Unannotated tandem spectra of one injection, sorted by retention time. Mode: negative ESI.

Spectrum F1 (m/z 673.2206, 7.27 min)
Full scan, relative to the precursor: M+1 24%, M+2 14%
{"peaks": [[89.029, 106], [161.044, 106], [175.028, 213], [251.080, 106], [300.046, 106], [321.081, 106], [385.131, 106], [427.111, 106], [429.169, 106], [513.125, 106], [549.213, 319], [573.172, 1000], [593.245, 425], [655.160, 213]]}

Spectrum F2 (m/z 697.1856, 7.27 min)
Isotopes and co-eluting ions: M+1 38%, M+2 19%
{"peaks": [[61.987, 286], [118.972, 286], [124.004, 286], [140.110, 286], [141.038, 286], [323.018, 333], [375.052, 333], [573.168, 667], [593.197, 333], [609.250, 333], [617.192, 667], [637.124, 333], [673.188, 1000], [694.969, 333]]}

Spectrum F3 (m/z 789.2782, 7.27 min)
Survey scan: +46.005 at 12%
{"peaks": [[124.007, 214], [197.994, 214], [219.070, 214], [220.069, 214], [243.026, 214], [562.209, 250], [669.191, 250], [689.201, 500], [697.153, 1000], [697.416, 250], [709.279, 500], [729.200, 250], [771.260, 500], [786.792, 250]]}

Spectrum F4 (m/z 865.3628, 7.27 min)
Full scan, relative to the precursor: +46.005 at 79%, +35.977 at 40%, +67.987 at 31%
{"peaks": [[127.035, 286], [131.004, 286], [145.043, 333], [277.083, 333], [281.093, 333], [409.117, 333], [701.221, 333], [719.254, 1000], [744.999, 333], [761.274, 1000], [789.242, 667], [821.206, 333], [847.350, 333], [847.906, 333]]}

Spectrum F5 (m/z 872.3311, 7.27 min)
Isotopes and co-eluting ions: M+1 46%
{"peaks": [[86.912, 429], [187.038, 429], [231.050, 429], [299.180, 429], [365.112, 429], [421.951, 429], [467.078, 429], [504.178, 429], [528.009, 429], [591.159, 429], [625.680, 429], [650.191, 429], [761.278, 1000], [865.287, 500]]}

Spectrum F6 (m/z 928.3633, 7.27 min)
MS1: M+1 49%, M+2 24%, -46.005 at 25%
{"peaks": [[61.988, 500], [165.044, 429], [186.794, 429], [193.034, 429], [323.066, 429], [330.039, 429], [368.160, 429], [380.115, 429], [383.137, 429], [798.237, 500], [848.233, 500], [868.188, 500], [868.308, 500], [872.283, 1000]]}

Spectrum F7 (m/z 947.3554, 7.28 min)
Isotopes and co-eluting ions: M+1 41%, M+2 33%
{"peaks": [[141.013, 286], [143.063, 286], [161.039, 286], [182.016, 286], [231.738, 286], [232.192, 286], [243.029, 286], [283.040, 286], [296.364, 286], [327.239, 286], [357.225, 286], [868.043, 333], [928.315, 1000], [928.683, 333]]}

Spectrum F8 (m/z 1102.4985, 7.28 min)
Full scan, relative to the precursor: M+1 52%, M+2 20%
{"peaks": [[131.035, 214], [255.025, 214], [293.110, 214], [429.131, 214], [447.174, 214], [462.247, 214], [633.522, 214], [646.255, 214], [672.339, 214], [695.117, 214], [783.260, 214], [857.648, 214], [947.298, 1000], [1040.265, 250]]}

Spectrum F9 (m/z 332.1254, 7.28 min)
{"peaks": [[61.993, 500], [78.959, 1000], [87.010, 500], [96.013, 428], [98.024, 428], [100.042, 428], [102.054, 428], [124.041, 500], [128.030, 500], [146.043, 500], [185.064, 500], [199.069, 500], [217.086, 500], [297.071, 500]]}

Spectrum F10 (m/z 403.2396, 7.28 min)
{"peaks": [[40.019, 428], [59.016, 428], [61.990, 1000], [78.917, 428], [80.961, 428], [96.009, 428], [96.971, 428], [101.026, 428], [121.020, 428], [129.112, 428], [131.048, 428], [138.053, 428], [146.043, 428], [173.076, 500]]}

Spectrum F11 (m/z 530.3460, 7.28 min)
{"peaks": [[61.989, 1000], [71.013, 69], [85.026, 69], [103.006, 69], [110.985, 69], [142.044, 69], [165.045, 69], [167.065, 69], [168.049, 69], [173.013, 69], [300.060, 80], [370.226, 80], [467.139, 80], [490.110, 80]]}

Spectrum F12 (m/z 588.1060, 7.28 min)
{"peaks": [[135.963, 161], [256.041, 161], [304.983, 161], [328.053, 161], [344.037, 161], [408.109, 161], [423.997, 484], [426.127, 161], [442.015, 484], [468.139, 161], [483.305, 1000], [544.088, 161], [548.134, 161], [570.228, 161]]}

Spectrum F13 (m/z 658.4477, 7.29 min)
{"peaks": [[61.990, 1000], [99.045, 153], [115.011, 153], [141.013, 178], [157.004, 153], [203.996, 178], [205.092, 153], [259.038, 153], [306.093, 153], [313.006, 153], [317.140, 153], [442.018, 178], [507.035, 178], [588.115, 178]]}

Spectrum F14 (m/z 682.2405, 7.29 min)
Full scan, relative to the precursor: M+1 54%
{"peaks": [[61.988, 1000], [119.031, 286], [162.918, 286], [164.013, 286], [211.000, 286], [219.097, 286], [311.162, 667], [312.174, 333], [323.023, 286], [325.178, 286], [621.980, 333], [622.142, 667], [638.253, 333], [658.199, 333]]}

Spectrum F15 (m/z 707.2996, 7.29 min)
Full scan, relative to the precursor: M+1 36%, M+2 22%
{"peaks": [[87.011, 250], [141.010, 250], [202.116, 250], [215.063, 500], [242.985, 214], [243.140, 214], [247.092, 250], [272.062, 250], [434.168, 1000], [486.201, 250], [646.999, 250], [647.210, 250], [663.235, 250], [682.423, 250]]}

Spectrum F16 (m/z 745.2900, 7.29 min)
{"peaks": [[115.009, 429], [129.049, 429], [141.008, 500], [154.994, 429], [157.035, 429], [170.046, 429], [175.028, 429], [196.106, 429], [241.004, 429], [244.123, 429], [267.129, 429], [293.175, 429], [339.102, 500], [707.289, 1000]]}

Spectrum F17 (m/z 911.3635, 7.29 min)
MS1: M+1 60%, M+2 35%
{"peaks": [[108.051, 857], [202.074, 857], [267.044, 857], [314.019, 857], [355.093, 857], [462.168, 857], [467.042, 857], [493.070, 857], [502.183, 857], [503.093, 857], [745.164, 1000], [745.295, 1000], [851.162, 1000], [893.268, 1000]]}

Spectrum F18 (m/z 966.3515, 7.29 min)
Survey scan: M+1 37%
{"peaks": [[142.046, 857], [143.979, 857], [246.077, 857], [283.092, 857], [305.098, 857], [317.037, 857], [333.135, 857], [346.052, 857], [367.053, 857], [834.160, 1000], [846.025, 1000], [886.264, 1000], [906.209, 1000], [911.318, 1000]]}

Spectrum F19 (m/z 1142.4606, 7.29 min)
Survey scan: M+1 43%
{"peaks": [[153.990, 429], [356.981, 429], [370.239, 429], [409.098, 429], [439.107, 429], [456.041, 429], [505.160, 429], [638.278, 429], [650.159, 429], [710.196, 429], [966.254, 1000], [1044.307, 500], [1138.915, 500], [1140.756, 500]]}

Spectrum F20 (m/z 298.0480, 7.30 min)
{"peaks": [[61.993, 500], [78.960, 1000], [79.956, 500], [94.013, 428], [96.967, 500], [98.026, 428], [115.003, 428], [122.026, 428], [124.010, 1000], [126.021, 428], [141.135, 428], [149.011, 428], [150.010, 428], [265.993, 500]]}

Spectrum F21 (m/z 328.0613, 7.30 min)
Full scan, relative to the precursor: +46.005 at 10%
{"peaks": [[61.992, 250], [78.955, 214], [96.971, 214], [98.024, 214], [114.048, 214], [116.071, 214], [122.020, 214], [124.001, 500], [126.050, 214], [130.086, 500], [131.089, 250], [196.072, 500], [240.065, 1000], [266.188, 250]]}

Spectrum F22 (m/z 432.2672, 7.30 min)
{"peaks": [[61.989, 1000]]}

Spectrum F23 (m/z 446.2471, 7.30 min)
{"peaks": [[59.013, 171], [61.989, 1000], [64.954, 171], [72.997, 171], [78.958, 171], [85.030, 171], [96.971, 200], [113.030, 171], [115.006, 171], [223.039, 200], [284.135, 400], [325.903, 200], [356.171, 200], [386.146, 200]]}

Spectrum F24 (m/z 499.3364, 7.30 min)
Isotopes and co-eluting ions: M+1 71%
{"peaks": [[109.019, 286], [113.033, 286], [114.025, 286], [114.150, 286], [115.001, 286], [116.036, 286], [136.974, 286], [143.033, 286], [146.030, 286], [174.987, 286], [335.043, 333], [421.321, 333], [439.333, 1000], [481.270, 333]]}

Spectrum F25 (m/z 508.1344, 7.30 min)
{"peaks": [[72.995, 1000], [78.960, 1000], [89.023, 857], [97.028, 857], [101.021, 857], [109.046, 857], [112.046, 857], [114.019, 857], [124.013, 1000], [213.126, 1000], [334.139, 1000], [343.961, 1000], [464.152, 1000], [499.292, 1000]]}

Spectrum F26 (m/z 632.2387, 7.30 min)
{"peaks": [[61.988, 1000], [85.029, 857], [87.003, 857], [96.954, 857], [125.994, 1000], [179.057, 1000], [292.073, 1000], [438.197, 1000], [452.123, 1000], [508.101, 1000], [569.369, 1000], [572.192, 1000], [588.295, 1000], [614.105, 1000]]}

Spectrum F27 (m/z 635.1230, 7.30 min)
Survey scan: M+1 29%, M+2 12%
{"peaks": [[125.031, 250], [141.016, 250], [168.983, 250], [195.005, 500], [235.053, 250], [265.148, 250], [303.037, 500], [313.018, 250], [321.048, 250], [331.048, 1000], [383.137, 500], [557.175, 750], [575.191, 500], [632.199, 500]]}

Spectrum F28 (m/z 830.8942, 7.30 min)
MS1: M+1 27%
{"peaks": [[214.030, 214], [219.967, 214], [229.086, 214], [240.269, 214], [286.064, 214], [303.125, 214], [307.092, 214], [313.041, 214], [320.082, 214], [327.099, 214], [331.038, 214], [361.102, 214], [628.019, 250], [635.100, 1000]]}

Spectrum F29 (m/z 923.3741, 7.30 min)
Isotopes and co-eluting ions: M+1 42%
{"peaks": [[61.989, 858], [72.991, 858], [202.072, 858], [217.017, 858], [250.089, 858], [300.048, 858], [311.137, 858], [369.153, 858], [485.030, 858], [613.190, 1000], [843.161, 1000], [845.268, 1000], [905.227, 1000], [920.461, 1000]]}

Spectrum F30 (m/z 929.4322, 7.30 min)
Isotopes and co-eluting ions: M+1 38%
{"peaks": [[61.990, 286], [124.004, 286], [126.012, 286], [175.028, 286], [192.047, 286], [267.067, 286], [443.203, 333], [518.663, 333], [809.084, 333], [867.172, 333], [868.986, 333], [869.321, 333], [923.328, 1000], [926.470, 333]]}

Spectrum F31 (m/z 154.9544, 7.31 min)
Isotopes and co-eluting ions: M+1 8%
{"peaks": [[59.015, 1000], [76.971, 51]]}

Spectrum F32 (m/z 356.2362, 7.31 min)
{"peaks": [[59.010, 500], [61.988, 1000], [70.026, 500], [83.055, 500], [95.012, 500], [112.038, 1000], [113.027, 1000], [126.059, 500], [207.143, 500], [210.162, 1000], [211.143, 500], [225.160, 1000], [229.146, 500], [338.209, 1000]]}

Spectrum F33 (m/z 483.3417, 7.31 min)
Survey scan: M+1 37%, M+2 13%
{"peaks": [[61.989, 429], [71.012, 429], [83.010, 429], [85.035, 429], [87.007, 500], [115.003, 500], [142.056, 500], [145.007, 500], [157.010, 500], [175.026, 500], [217.027, 1000], [356.229, 500], [465.260, 500], [466.288, 500]]}

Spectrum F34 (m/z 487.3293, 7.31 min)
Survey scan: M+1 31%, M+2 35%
{"peaks": [[59.015, 333], [72.986, 286], [99.933, 286], [107.052, 286], [113.021, 666], [116.931, 666], [119.036, 286], [131.028, 286], [151.079, 286], [157.091, 286], [325.084, 666], [427.063, 333], [451.316, 333], [483.322, 1000]]}

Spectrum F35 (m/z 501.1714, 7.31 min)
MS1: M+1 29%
{"peaks": [[61.989, 333], [72.992, 333], [85.029, 333], [89.026, 667], [101.020, 333], [113.022, 667], [131.030, 333], [149.039, 333], [175.013, 333], [193.038, 1000], [196.998, 333], [243.114, 333], [414.106, 333], [423.123, 333]]}

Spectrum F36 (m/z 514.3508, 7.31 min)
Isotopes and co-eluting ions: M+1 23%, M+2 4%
{"peaks": [[61.988, 1000], [452.332, 32]]}

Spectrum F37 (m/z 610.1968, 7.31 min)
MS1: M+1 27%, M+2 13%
{"peaks": [[61.988, 1000], [78.954, 250], [124.008, 500], [125.035, 250], [141.011, 250], [166.018, 1000], [176.998, 500], [221.060, 250], [268.055, 500], [303.039, 500], [306.063, 750], [452.323, 500], [484.067, 500], [570.193, 500]]}

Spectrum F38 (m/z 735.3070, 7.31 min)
{"peaks": [[61.989, 286], [99.007, 286], [102.031, 286], [115.007, 286], [124.157, 286], [141.011, 286], [166.009, 286], [175.027, 333], [216.041, 333], [257.080, 333], [274.115, 333], [532.211, 666], [610.172, 1000], [675.055, 333]]}

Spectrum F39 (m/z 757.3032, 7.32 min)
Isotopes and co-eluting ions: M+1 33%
{"peaks": [[146.041, 63], [174.043, 63], [244.033, 63], [262.047, 125], [304.075, 63], [346.062, 63], [364.086, 411], [465.130, 1000], [532.162, 63], [554.187, 63], [637.173, 63], [638.198, 125], [656.209, 742], [735.264, 125]]}

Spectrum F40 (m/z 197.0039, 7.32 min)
{"peaks": [[59.014, 1000], [59.966, 131], [63.010, 131], [76.969, 153], [94.982, 131], [96.964, 153], [118.034, 131], [119.023, 153], [161.894, 153], [178.984, 307]]}

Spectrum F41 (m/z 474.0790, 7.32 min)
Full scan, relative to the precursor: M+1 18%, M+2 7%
{"peaks": [[61.990, 85], [89.026, 43], [115.006, 170], [136.003, 85], [138.025, 85], [182.012, 1000], [218.008, 128], [234.009, 85], [235.050, 85], [238.005, 85], [262.000, 85], [280.014, 85], [309.035, 85], [456.043, 170]]}

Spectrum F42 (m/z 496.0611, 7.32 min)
{"peaks": [[59.017, 214], [61.991, 250], [124.984, 250], [157.012, 214], [160.011, 214], [182.016, 250], [203.994, 1000], [319.963, 250], [391.227, 250], [392.187, 250], [434.220, 250], [452.233, 250], [474.040, 250], [478.207, 500]]}

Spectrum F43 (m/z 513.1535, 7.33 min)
{"peaks": [[59.015, 43], [60.994, 43], [61.986, 37], [85.033, 37], [96.957, 43], [98.021, 37], [175.014, 43], [216.049, 87], [275.067, 43], [337.099, 43], [433.301, 43], [451.322, 1000], [453.289, 43], [473.123, 43]]}

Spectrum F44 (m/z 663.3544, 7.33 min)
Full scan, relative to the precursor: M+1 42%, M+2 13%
{"peaks": [[87.009, 97], [145.099, 97], [158.999, 97], [161.044, 193], [179.049, 97], [259.139, 1000], [285.143, 97], [303.164, 823], [329.184, 97], [359.147, 386], [383.117, 97], [451.314, 290], [520.915, 97], [619.308, 290]]}

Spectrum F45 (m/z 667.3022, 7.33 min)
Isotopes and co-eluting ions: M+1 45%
{"peaks": [[215.038, 163], [325.180, 163], [421.070, 163], [450.147, 140], [459.169, 163], [464.185, 140], [503.070, 327], [503.203, 654], [547.087, 163], [606.986, 163], [619.294, 163], [623.242, 1000], [649.112, 163], [663.288, 163]]}

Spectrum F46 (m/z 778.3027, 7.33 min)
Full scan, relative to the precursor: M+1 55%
{"peaks": [[110.021, 429], [141.014, 429], [188.095, 429], [198.035, 429], [211.034, 429], [273.097, 429], [274.131, 500], [325.175, 1000], [326.187, 1000], [421.056, 500], [623.249, 500], [667.239, 1000], [746.011, 500], [756.271, 500]]}

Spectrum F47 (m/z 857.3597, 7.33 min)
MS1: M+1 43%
{"peaks": [[89.026, 214], [179.057, 250], [237.006, 214], [274.893, 214], [311.174, 214], [318.076, 214], [319.991, 214], [353.090, 250], [396.110, 250], [497.156, 1000], [654.224, 250], [737.110, 250], [778.272, 250], [839.260, 250]]}

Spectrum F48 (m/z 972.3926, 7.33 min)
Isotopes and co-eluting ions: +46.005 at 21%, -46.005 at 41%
{"peaks": [[88.986, 428], [143.844, 428], [161.022, 428], [308.006, 428], [351.057, 428], [373.988, 428], [468.023, 428], [478.106, 428], [485.073, 428], [496.025, 428], [612.212, 428], [630.070, 428], [693.187, 428], [857.322, 1000]]}

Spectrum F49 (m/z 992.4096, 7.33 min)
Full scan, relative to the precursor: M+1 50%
{"peaks": [[142.046, 428], [169.992, 428], [333.050, 428], [399.088, 428], [448.095, 428], [474.040, 428], [489.027, 428], [495.087, 428], [532.272, 428], [632.206, 428], [870.962, 500], [948.270, 500], [972.286, 500], [972.536, 1000]]}

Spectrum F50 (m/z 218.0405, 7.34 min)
{"peaks": [[59.016, 500], [61.973, 428], [66.011, 428], [74.024, 428], [78.960, 428], [88.046, 428], [110.027, 1000], [115.006, 500], [128.042, 428], [146.101, 428], [158.014, 500], [164.027, 428], [174.010, 428], [176.985, 428]]}

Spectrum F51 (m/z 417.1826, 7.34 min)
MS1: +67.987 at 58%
{"peaks": [[59.015, 428], [61.989, 1000], [78.958, 428], [79.956, 428], [84.986, 428], [100.051, 428], [116.041, 428], [122.975, 428], [128.042, 1000], [146.048, 500], [236.942, 500], [258.102, 500], [288.124, 500], [373.190, 500]]}

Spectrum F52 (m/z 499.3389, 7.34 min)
{"peaks": [[42.001, 429], [59.016, 500], [61.990, 500], [89.022, 429], [98.035, 429], [113.025, 429], [127.001, 429], [311.008, 1000], [325.198, 500], [421.321, 500], [439.024, 500], [439.292, 500], [440.279, 500], [481.289, 1000]]}

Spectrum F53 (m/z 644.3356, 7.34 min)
{"peaks": [[88.013, 857], [143.044, 857], [184.064, 857], [189.004, 857], [241.109, 857], [260.022, 857], [480.047, 1000], [485.234, 1000], [499.280, 1000], [581.389, 1000], [582.210, 1000], [584.205, 1000], [600.247, 1000], [626.126, 1000]]}

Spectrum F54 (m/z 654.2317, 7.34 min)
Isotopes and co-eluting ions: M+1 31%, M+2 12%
{"peaks": [[113.021, 69], [115.003, 69], [216.047, 206], [234.065, 507], [236.972, 59], [332.066, 137], [350.068, 343], [433.090, 69], [451.114, 1000], [526.134, 69], [554.200, 69], [632.217, 69], [636.184, 69], [644.299, 137]]}

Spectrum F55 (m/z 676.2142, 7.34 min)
{"peaks": [[171.004, 1000], [234.060, 500], [332.059, 500], [350.061, 500], [372.015, 500], [451.093, 500], [455.077, 500], [469.149, 500], [473.120, 1000], [500.197, 500], [613.381, 500], [636.195, 500], [654.203, 1000], [659.187, 500]]}

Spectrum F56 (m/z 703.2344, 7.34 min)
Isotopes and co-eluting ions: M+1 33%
{"peaks": [[79.956, 858], [118.055, 858], [124.005, 858], [131.054, 858], [141.018, 1000], [142.049, 858], [154.049, 858], [159.003, 858], [161.044, 858], [259.017, 1000], [579.202, 1000], [623.232, 1000], [676.232, 1000], [685.226, 1000]]}

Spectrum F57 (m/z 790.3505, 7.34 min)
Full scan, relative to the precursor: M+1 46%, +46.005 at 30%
{"peaks": [[154.045, 286], [200.053, 286], [286.062, 1000], [293.167, 286], [296.074, 286], [311.176, 286], [341.105, 286], [345.080, 286], [370.101, 286], [587.174, 333], [659.259, 333], [703.198, 666], [731.231, 666], [781.279, 333]]}

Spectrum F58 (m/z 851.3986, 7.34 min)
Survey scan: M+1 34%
{"peaks": [[99.009, 858], [193.030, 858], [197.053, 858], [240.141, 858], [243.017, 858], [245.114, 858], [342.129, 858], [407.164, 858], [433.085, 858], [452.043, 858], [466.085, 858], [475.219, 858], [771.228, 1000], [790.225, 1000]]}

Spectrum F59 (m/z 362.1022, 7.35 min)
{"peaks": [[45.997, 286], [61.991, 667], [78.963, 333], [79.959, 286], [96.047, 286], [96.967, 286], [98.026, 286], [99.008, 286], [109.038, 286], [111.044, 286], [153.028, 1000], [166.020, 333], [170.060, 667], [228.064, 333]]}

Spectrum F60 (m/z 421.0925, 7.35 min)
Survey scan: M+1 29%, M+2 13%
{"peaks": [[61.988, 237], [72.010, 119], [78.921, 119], [83.012, 102], [89.022, 102], [99.006, 102], [100.030, 102], [154.049, 237], [174.994, 237], [200.051, 475], [220.023, 237], [222.033, 1000], [250.036, 119], [358.211, 119]]}

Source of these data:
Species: Haliotis discus hannai
Instrument: ABI Sciex 5600 TripleTOF
Study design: Juvenile Pacific abalone were acclimated at 10 °C or 30 °C for 62 days, then exposed to acute 31 °C heat stress. Hepatopancreas metabolomes were compared before and after heat exposure to study metabolic adaptation to heat.
Sample: method: negative ion mode, HILIC; material: hepatopancreas; treatment: 31 °C acute heat for 3 hours; acclimation: 30 °C for 62 days; chromatography: HILIC; Acquity UPLC BEH Amide (100 x 2.1mm, 1.7µm)
Title: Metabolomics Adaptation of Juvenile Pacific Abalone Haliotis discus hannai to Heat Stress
